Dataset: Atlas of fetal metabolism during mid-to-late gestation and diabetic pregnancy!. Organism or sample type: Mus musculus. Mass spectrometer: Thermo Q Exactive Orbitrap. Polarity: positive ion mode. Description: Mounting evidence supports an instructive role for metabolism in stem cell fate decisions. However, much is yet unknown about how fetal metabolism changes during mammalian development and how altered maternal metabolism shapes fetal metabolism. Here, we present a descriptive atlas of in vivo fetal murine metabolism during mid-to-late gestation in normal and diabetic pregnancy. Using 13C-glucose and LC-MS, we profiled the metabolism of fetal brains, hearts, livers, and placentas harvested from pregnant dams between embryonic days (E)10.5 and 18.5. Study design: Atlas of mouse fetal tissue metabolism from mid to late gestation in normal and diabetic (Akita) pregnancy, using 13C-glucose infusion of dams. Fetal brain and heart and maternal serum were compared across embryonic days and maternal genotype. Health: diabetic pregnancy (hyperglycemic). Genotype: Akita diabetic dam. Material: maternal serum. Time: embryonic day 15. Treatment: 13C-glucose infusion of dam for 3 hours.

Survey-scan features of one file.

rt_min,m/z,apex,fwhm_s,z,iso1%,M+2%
16.05,226.9035,2.8e4,24,-,-,-
16.05,362.0214,1.7e4,31,-,-,-
16.05,402.0140,1.3e4,21,-,-,-
16.05,284.9190,1.2e4,24,-,-,-
16.05,328.9087,1.2e4,31,-,-,-
16.05,424.0218,1.1e4,28,-,-,-
16.05,306.9006,1.0e4,13,-,-,-
16.05,608.8369,1.0e4,21,-,-,-
16.05,490.8680,9.3e3,17,-,-,-
16.05,384.8783,9.2e3,21,-,-,-
16.05,310.9109,8.6e3,24,-,-,-
16.05,270.8931,8.4e3,20,-,-,-
16.05,252.0242,5.8e3,21,-,-,-
16.05,195.0646,5.6e3,155,-,-,-
16.05,612.8104,4.7e3,17,-,-,-
16.11,266.8958,1.8e4,17,-,-,-
16.11,121.0187,6.9e3,91,-,-,-
16.11,692.8195,6.8e3,24,-,-,-
16.16,312.9059,2.7e4,34,-,-,-
16.16,444.8484,1.3e4,28,-,-,-
16.16,163.0289,1.1e4,95,-,-,-
16.16,506.8471,8.3e3,35,-,-,-
16.22,168.8862,1.1e4,20,-,-,-
16.22,81.0174,9.4e3,204,-,-,-
16.22,257.1481,9.2e3,14,-,-,-
16.22,126.0547,5.8e3,134,-,-,-
16.22,150.0757,5.3e3,190,-,-,-
16.28,142.0051,2.7e4,72,-,-,-
16.28,854.2911,1.0e4,14,-,-,-
16.28,139.1113,1.0e4,220,-,-,-
16.33,228.9503,2.9e4,51,-,-,-
16.33,979.7631,2.9e4,21,-,-,-
16.33,885.2921,1.7e4,17,-,-,-
16.33,759.3199,1.6e4,17,-,-,-
16.39,842.7999,8.3e4,24,-,-,-
16.39,685.8263,7.0e4,24,-,-,-
16.39,727.8171,6.1e4,24,-,-,-
16.39,926.7819,6.0e4,21,-,-,-
16.39,769.8083,5.9e4,21,-,-,-
16.39,789.8186,5.5e4,21,-,-,-
16.39,853.7901,5.1e4,21,-,-,-
16.39,811.7997,5.1e4,21,-,-,-
16.39,895.7815,4.0e4,21,-,-,-
16.39,212.0320,3.8e4,23,-,-,-
16.39,831.8084,3.8e4,21,-,-,-
16.39,780.7987,3.5e4,21,-,-,-
16.39,915.7908,3.5e4,17,-,-,-
16.39,873.7995,3.2e4,21,-,-,-
16.39,990.7546,3.2e4,24,-,-,-
16.39,696.8169,3.2e4,21,-,-,-
16.39,864.7803,2.8e4,21,-,-,-
16.39,717.3283,2.6e4,21,-,-,-
16.39,102.0551,2.2e4,323,-,-,-
16.39,184.9607,2.2e4,48,-,-,-
16.39,801.3106,2.0e4,21,-,-,-
16.39,833.7812,1.9e4,14,-,-,-
16.39,107.0703,1.3e4,364,-,-,-
16.45,800.8089,3.4e5,20,1,14,-
16.45,128.9928,2.5e5,27,-,-,-
16.45,128.9479,2.3e5,23,-,-,-
16.45,884.7908,2.3e5,23,-,-,-
16.45,128.9590,2.1e5,17,-,-,-
16.45,168.9226,1.8e5,23,-,-,-
16.45,738.8086,1.6e5,20,-,-,-
16.45,676.8085,1.5e5,20,-,-,-
16.45,168.9706,1.5e5,17,-,-,-
16.45,674.8358,1.1e5,24,-,-,-
16.45,128.9464,1.1e5,17,-,-,-
16.45,758.8175,1.0e5,24,-,-,-
16.45,822.7910,1.0e5,23,-,-,-
16.45,614.8090,1.0e5,20,-,-,-
16.45,530.8266,9.7e4,20,-,-,-
16.45,968.7731,9.5e4,24,1,17,-
16.45,579.8634,9.5e4,17,-,-,-
16.45,862.8095,9.4e4,17,-,-,-
16.45,621.8539,9.3e4,24,-,-,-
16.45,663.8446,9.2e4,24,-,-,-
16.45,705.8357,8.5e4,24,-,-,-
16.45,590.8535,8.5e4,24,-,-,-
16.45,128.9629,8.0e4,23,-,-,-
16.45,140.9710,8.0e4,55,-,-,-
16.45,747.8264,7.3e4,24,-,-,-
16.45,906.7725,7.3e4,20,-,-,-
16.45,643.8356,7.2e4,21,-,-,-
16.45,234.8791,7.2e4,17,-,-,-
16.45,946.7901,7.2e4,20,-,-,-
16.45,128.9606,6.8e4,17,-,-,-
16.45,601.8444,6.8e4,24,-,-,-
16.45,104.0083,6.0e4,23,-,-,-
16.45,128.9451,5.6e4,20,-,-,-
16.45,206.9426,5.3e4,41,-,-,-
16.45,937.7718,5.2e4,21,-,-,-
16.45,190.9533,5.1e4,17,-,-,-
16.45,180.9633,4.7e4,20,-,-,-
16.45,782.7730,4.7e4,20,-,-,-
16.45,760.7905,4.5e4,17,-,-,-
16.45,168.9304,4.3e4,14,-,-,-
16.45,168.9602,4.2e4,17,-,-,-
16.45,274.8608,3.5e4,17,-,-,-
16.45,70.3156,3.2e4,14,-,-,-
16.45,398.8833,2.6e4,14,-,-,-
16.45,592.8004,2.6e4,17,-,-,-
16.45,275.0324,2.5e4,14,-,-,-
16.45,633.3462,2.3e4,17,-,-,-
16.45,664.3462,1.7e4,21,-,-,-
16.45,581.8348,1.5e4,21,-,-,-
16.51,208.9377,2.9e5,20,-,-,-
16.51,654.8267,2.7e5,17,1,9,-
16.51,778.8269,2.2e5,17,1,19,-
16.51,508.8447,1.8e5,17,-,-,-
16.51,105.0423,1.7e5,27,-,-,-
16.51,147.9976,1.5e5,23,-,-,-
16.51,592.8261,1.4e5,17,-,-,-
16.51,552.8082,1.1e5,17,-,-,-
16.51,486.8369,1.1e5,17,-,-,-
16.51,211.9510,8.7e4,20,-,-,-
16.51,698.7907,8.2e4,20,-,-,-
16.51,484.8931,7.0e4,20,-,-,-
16.51,636.7904,6.1e4,14,-,-,-
16.51,682.8226,5.3e4,13,-,-,-
16.51,186.9559,5.3e4,17,-,-,-
16.51,640.8320,5.2e4,20,-,-,-
16.51,537.8717,4.5e4,14,-,-,-
16.51,766.8039,4.3e4,17,-,-,-
16.51,314.9014,4.1e4,14,-,-,-
16.51,209.9718,3.2e4,14,-,-,-
16.51,934.7672,2.9e4,17,-,-,-
16.51,127.9692,2.9e4,17,-,-,-
16.51,720.7725,2.8e4,20,-,-,-
16.51,634.8487,2.6e4,14,-,-,-
16.51,137.1321,2.0e4,383,-,-,-
16.56,732.8005,2.2e5,13,-,-,-
16.56,168.9685,1.9e5,13,-,-,-
16.56,128.9907,1.8e5,20,-,-,-
16.56,462.8183,1.6e5,13,-,-,-
16.56,128.9570,1.4e5,23,-,-,-
16.56,816.7824,1.3e5,13,-,-,-
16.56,794.8006,1.1e5,13,-,-,-
16.56,754.7820,7.8e4,13,-,-,-
16.56,128.9723,7.1e4,20,-,-,-
16.56,984.7464,4.5e4,10,-,-,-
16.56,128.9411,4.3e4,20,-,-,-
16.56,296.8632,3.6e4,17,-,-,-
16.61,502.8365,3.0e5,16,-,-,-
16.61,648.8183,2.9e5,16,-,-,-
16.61,396.8467,2.9e5,16,-,-,-
16.61,626.8367,2.8e5,16,-,-,-
16.61,710.8182,2.1e5,13,-,-,-
16.61,440.8366,2.0e5,16,-,-,-
16.61,586.8182,1.4e5,13,-,-,-
16.61,670.8001,1.2e5,13,-,-,-
16.61,524.8190,1.1e5,13,-,-,-
16.61,292.8808,1.0e5,13,-,-,-
16.61,336.8698,8.0e4,13,-,-,-
16.61,144.9189,7.8e4,43,-,-,-
16.61,544.8545,5.8e4,13,-,-,-
16.67,434.8285,2.8e5,16,-,-,-
16.67,642.8106,2.1e5,13,-,-,-
16.67,412.8209,1.9e5,13,-,-,-
16.67,664.7924,1.9e5,13,-,-,-
16.67,518.8103,1.9e5,13,-,-,-
16.67,456.8103,1.6e5,13,-,-,-
16.67,726.7922,1.3e5,16,-,-,-
16.67,602.7919,1.2e5,13,-,-,-
16.67,560.8271,1.2e5,16,-,-,-
16.67,764.7485,1.0e5,10,-,-,-
16.67,230.9070,9.6e4,23,-,-,-
16.67,292.9066,7.4e4,16,-,-,-
16.67,144.9033,6.8e4,43,-,-,-
16.67,250.9322,3.9e4,47,-,-,-
16.72,658.7847,2.0e5,33,-,-,-
16.72,576.8010,1.9e5,36,-,-,-
16.72,680.7665,1.7e5,13,-,-,-
16.72,308.8548,1.7e5,39,-,-,-
16.72,352.8439,1.5e5,19,-,-,-
16.72,428.7948,1.5e5,36,-,-,-
16.72,758.7404,1.4e5,33,-,-,-
16.72,472.7844,1.3e5,36,-,-,-
16.72,780.7216,1.2e5,33,-,-,-
16.72,742.7659,1.2e5,13,-,-,-
16.72,414.8443,1.2e5,39,-,-,-
16.72,618.7657,9.6e4,33,-,-,-
16.72,494.7660,9.5e4,16,-,-,-
16.72,200.9227,7.7e4,36,-,-,-
16.72,476.8446,6.9e4,13,-,-,-
16.72,556.7658,6.7e4,33,-,-,-
16.72,78.9634,6.5e4,40,-,-,-
16.72,598.7830,6.3e4,40,-,-,-
16.72,660.7827,5.7e4,33,-,-,-
16.72,452.8001,5.6e4,33,-,-,-
16.72,782.7197,5.3e4,26,-,-,-
16.72,842.7215,5.2e4,30,-,-,-
16.72,656.7226,3.9e4,33,-,-,-
16.78,160.8778,3.3e5,33,-,-,-
16.78,160.9218,3.0e5,26,-,-,-
16.78,160.9540,2.6e5,29,-,-,-
16.78,144.9074,2.5e5,43,-,-,-
16.78,674.7585,2.5e5,33,-,-,-
16.78,430.8183,2.1e5,33,-,-,-
16.78,796.6961,1.5e5,33,-,-,-
